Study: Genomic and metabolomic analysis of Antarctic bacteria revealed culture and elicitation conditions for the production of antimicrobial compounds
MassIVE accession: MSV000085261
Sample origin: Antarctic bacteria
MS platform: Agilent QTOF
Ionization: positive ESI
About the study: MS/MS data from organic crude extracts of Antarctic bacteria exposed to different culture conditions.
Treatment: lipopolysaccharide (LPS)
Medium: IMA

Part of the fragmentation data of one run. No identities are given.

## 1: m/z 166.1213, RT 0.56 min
     Peak        mz       int
-----------------------------
        1   50.0109         7
        2   51.0162       100
        3   52.0213         4
        4   53.0332         8
        5   60.9811         9
        6   65.0310        13
        7   66.0242         5
        8   75.0146         4
        9   77.0279        29
       10   91.0449         5
       11   92.0408         5
       12   94.0188         6

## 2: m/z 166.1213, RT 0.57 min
     Peak        mz       int
-----------------------------
        1   50.0103        12
        2   51.0166       100
        3   52.0224        22
        4   53.0311         9
        5   55.9257         6
        6   63.0166         4
        7   65.0308        22
        8   75.0153         9
        9   77.0286        15
       10   78.0301         4
       11   80.0386         8
       12   91.0480         7
       13   94.0314        13

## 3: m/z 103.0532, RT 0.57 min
     Peak        mz       int
-----------------------------
        1   50.0094       100
        2   51.0161        15
        3   57.9227         5
        4   60.9998         8
        5   62.0081         9
        6   74.0059        18

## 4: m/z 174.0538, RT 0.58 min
     Peak        mz       int
-----------------------------
        1   50.0088        15
        2   51.0168       100
        3   52.0231        14
        4   65.0309        23
        5   74.0054        10
        6   75.0133        27
        7   76.0227        24
        8   77.0289        42
        9   78.0366        20
       10   80.0400         6
       11   91.0287         6
       12  101.0263         8
       13  102.0308        16
       14  103.0386         6

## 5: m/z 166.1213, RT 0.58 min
     Peak        mz       int
-----------------------------
        1   50.0085        13
        2   51.0171       100
        3   52.0191         6
        4   55.0368        10
        5   60.9527        11
        6   60.9820         7
        7   65.0306         5
        8   76.0209         9
        9   77.0253         8
       10   91.0443         9
       11   93.0198         7

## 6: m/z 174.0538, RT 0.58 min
     Peak        mz       int
-----------------------------
        1   50.0093        11
        2   51.0168       100
        3   55.0113         5
        4   55.9274         4
        5   63.0150         5
        6   65.0307         9
        7   74.0060         7
        8   75.0135        12
        9   76.0227        16
       10   77.0296        45
       11   78.0233         7
       12   78.0335         6
       13  101.0297         5
       14  102.0337         5

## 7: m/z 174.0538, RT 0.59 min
     Peak        mz       int
-----------------------------
        1   50.0088        10
        2   51.0173       100
        3   52.0223         9
        4   62.0058        12
        5   63.0154         9
        6   64.0190         8
        7   74.0055        13
        8   75.0130        28
        9   76.0215        33
       10   77.0287        53
       11   88.0153         8
       12   91.0465         7
       13  101.0256         8
       14  102.0330         8

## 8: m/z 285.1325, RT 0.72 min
     Peak        mz       int
-----------------------------
        1   54.0268        27
        2   55.0349        40
        3   56.0440        76
        4   66.0251        16
        5   77.0292        39
        6   81.0351        95
        7   82.0425        89
        8   83.0499       100
        9   91.0436        18
       10   93.0339        26
       11   95.0481        16
       12  103.0423        36
       13  109.0494        18
       14  110.0571        52

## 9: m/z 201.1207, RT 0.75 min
     Peak        mz       int
-----------------------------
        1   51.0217        21
        2   53.0380        33
        3   53.9370         8
        4   55.9321        16
        5   56.9652        24
        6   63.0210        18
        7   75.0203        23
        8   77.0374       100
        9   78.0306        28
       10   81.0324        16
       11  102.0427        29
       12  104.0465        23
       13  142.0523        25
       14  155.0590        23

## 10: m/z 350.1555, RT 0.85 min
     Peak        mz       int
-----------------------------
        1   94.0471        26
        2  107.0310       100
        3  115.0353        38
        4  127.0317        33
        5  131.0265        31
        6  132.0321        16
        7  141.0429        20
        8  145.0381        82
        9  146.0398        16
       10  156.0477        21
       11  160.0510        26
       12  172.0458        25
       13  186.0581        23
       14  188.0766        21

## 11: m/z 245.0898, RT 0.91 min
     Peak        mz       int
-----------------------------
        1   52.0215         5
        2   56.0370         6
        3   65.0254       100
        4   66.0271         7
        5   77.0244        30
        6   78.0238         6
        7   80.9957         6
        8   90.0113         6
        9   91.0352        98
       10   92.0365        20
       11   93.0470         7
       12  103.0319         8
       13  106.0382         5
       14  142.0362         6

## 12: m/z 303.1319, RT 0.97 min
     Peak        mz       int
-----------------------------
        1   54.0318        18
        2  115.0534       100
        3  116.0566        12
        4  140.0481        29
        5  154.0641        14
        6  166.0623         9
        7  167.0675        14
        8  169.0760        12
        9  182.0764        10
       10  193.0711        13
       11  195.0920        24
       12  196.0907         9
       13  205.0720        21
       14  206.0822        12

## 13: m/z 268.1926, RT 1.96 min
     Peak        mz       int
-----------------------------
        1   65.0389        34
        2   66.0473        37
        3   77.0368        85
        4   80.0486        37
        5   91.0522        68
        6   93.0565        66
        7  117.0561        57
        8  118.0637        79
        9  119.0659        21
       10  129.0659        43
       11  143.0728        27
       12  166.0613        44
       13  167.0705       100
       14  168.0782        97

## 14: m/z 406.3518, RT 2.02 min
     Peak        mz       int
-----------------------------
        1   55.0470         5
        2   56.0432         5
        3   57.0633        46
        4   58.0581        15
        5   68.0435        10
        6   69.0599         6
        7   70.0574       100
        8   71.0780         7
        9   72.0716         4
       10   84.0717         9
       11   85.0770         6
       12   86.0868        12
       13   88.0654        12
       14   98.0848         7

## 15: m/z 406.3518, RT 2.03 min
     Peak        mz       int
-----------------------------
        1   55.0339        10
        2   55.0468         7
        3   56.0439         8
        4   57.0632        49
        5   58.0607        19
        6   59.0588         6
        7   68.0405        16
        8   70.0578       100
        9   86.0890         9
       10   88.0654         9
       11   98.0885        13
       12  122.9335         7
       13  145.0668        11
       14  156.8042         7

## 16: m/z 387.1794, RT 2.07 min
     Peak        mz       int
-----------------------------
        1   53.0323         7
        2   77.0301        42
        3   79.0455        39
        4  103.0428        23
        5  104.0457         4
        6  105.0589       100
        7  106.0609         9

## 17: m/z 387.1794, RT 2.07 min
     Peak        mz       int
-----------------------------
        1   77.0297        44
        2   79.0453        34
        3   91.0430        10
        4  103.0413        18
        5  105.0576       100
        6  106.0594         7

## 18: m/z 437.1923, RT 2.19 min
     Peak        mz       int
-----------------------------
        1   69.0261        37
        2   79.0534        87
        3  105.0348        20
        4  119.0837        54
        5  130.0583        44
        6  147.1164        47
        7  169.0711        37
        8  210.1087        55
        9  223.1009        47
       10  231.0808        44
       11  236.1140        30
       12  242.0834        25
       13  291.2094        42
       14  364.1908       100

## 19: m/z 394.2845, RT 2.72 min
     Peak        mz       int
-----------------------------
        1   55.0477        77
        2   80.0391        15
        3   83.0740        17
        4   92.0383        31
        5   93.0474        62
        6  107.0477        99
        7  108.0573        16
        8  134.0327        33
        9  156.0628        16
       10  167.0524        28
       11  168.0582        19
       12  181.0522        14
       13  183.0690        88
       14  184.0782       100

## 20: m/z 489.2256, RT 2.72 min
     Peak        mz       int
-----------------------------
        1   77.0280         9
        2   79.0452        17
        3   91.0442         5
        4   93.0604         5
        5  103.0423         5
        6  105.0588       100
        7  106.0607        11
        8  119.0359         5

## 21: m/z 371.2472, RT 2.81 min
     Peak        mz       int
-----------------------------
        1  157.0864        15
        2  158.0940         6
        3  182.0946         7
        4  184.1110        13
        5  325.1643         5
        6  339.1835       100
        7  340.1869        32
        8  341.1920         5

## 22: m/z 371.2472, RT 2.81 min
     Peak        mz       int
-----------------------------
        1  157.0883        14
        2  158.0942         5
        3  182.0963         9
        4  184.1118        11
        5  325.1695         5
        6  339.1836       100
        7  340.1872        28
        8  341.1904         5

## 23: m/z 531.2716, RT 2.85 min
     Peak        mz       int
-----------------------------
        1   91.0530        14
        2  105.0674        14
        3  119.0846       100
        4  120.0878        12
        5  133.0614         7
        6  433.1446         5

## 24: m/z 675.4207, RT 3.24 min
     Peak        mz       int
-----------------------------
        1   67.0525        45
        2   86.0621       100
        3   93.0753        61
        4  119.0809        66
        5  121.0637        53
        6  133.0587        44
        7  135.0848        51
        8  149.0941        44
        9  161.0947        81
       10  259.1370        56
       11  265.1286        61
       12  410.3818        54
       13  412.1702        53
       14  414.1589        41

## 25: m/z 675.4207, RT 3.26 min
     Peak        mz       int
-----------------------------
        1   69.0323        31
        2   85.0260        59
        3   93.0679        67
        4  105.0661        50
        5  109.0978        37
        6  111.0474        36
        7  113.0595        35
        8  118.0610        35
        9  121.0616        33
       10  134.0929        41
       11  146.0549        33
       12  146.1201        31
       13  174.1270       100
       14  282.1393        36

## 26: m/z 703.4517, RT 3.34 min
     Peak        mz       int
-----------------------------
        1   57.0716        31
        2   99.0416        26
        3   99.1113        29
        4  107.0823       100
        5  117.0661        38
        6  119.0819        34
        7  120.0934        44
        8  133.0595        30
        9  159.1113        39
       10  227.0989        26
       11  240.1440        31
       12  254.1590        32
       13  415.1482        36
       14  523.2829        27
